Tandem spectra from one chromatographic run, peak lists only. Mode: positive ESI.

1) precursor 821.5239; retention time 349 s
#mass/charge|height
323.2590|53
818.4619|25
819.5082|34
821.5252|999

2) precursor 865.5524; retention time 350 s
#mass/charge|height
323.2561|67
863.5315|62
865.5449|999

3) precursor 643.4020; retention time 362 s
#mass/charge|height
71.0848|31
89.0612|33
133.0862|56
185.1531|49
215.1264|33
259.1130|39
303.1443|37
305.1588|30
323.2606|130
324.2598|49
347.1711|32
435.2245|36
641.3635|44
643.4031|999

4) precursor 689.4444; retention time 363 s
#mass/charge|height
259.1167|19
303.1423|23
323.2605|42
374.9766|17
687.4295|245
689.4453|999

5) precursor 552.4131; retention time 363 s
#mass/charge|height
133.0837|367
135.1161|841
215.0897|296
283.1730|340
295.2338|313
303.1467|646
323.2579|999
339.2582|481

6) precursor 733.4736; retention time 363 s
#mass/charge|height
730.4006|38
731.4572|225
733.4713|999

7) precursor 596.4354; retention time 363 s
#mass/charge|height
121.0993|194
135.1188|292
191.1799|174
295.2308|207
321.2405|198
323.2581|999
339.2512|384

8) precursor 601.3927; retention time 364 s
#mass/charge|height
215.0940|10
259.1142|26
321.2452|19
323.2571|34
347.1628|46
599.3776|284
601.3925|999

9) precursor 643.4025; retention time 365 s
#mass/charge|height
177.1113|23
305.2492|31
323.2586|295
324.2614|72
641.3751|32
643.4032|999

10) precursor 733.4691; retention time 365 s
#mass/charge|height
321.2419|48
323.2625|26
324.2596|30
731.4543|824
733.4727|999

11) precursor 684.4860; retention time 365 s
#mass/charge|height
305.2467|85
321.2427|202
323.2589|999
324.2577|257
339.2535|99

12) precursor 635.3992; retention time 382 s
#mass/charge|height
339.2536|36
635.3986|999

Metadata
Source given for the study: Marine Sediment
Mass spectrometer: impact
Material: marine reef sediment
Extract: 50% methanol
Method: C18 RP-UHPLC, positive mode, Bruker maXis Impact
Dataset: SEED Sediment Samples Dec 2018
Repository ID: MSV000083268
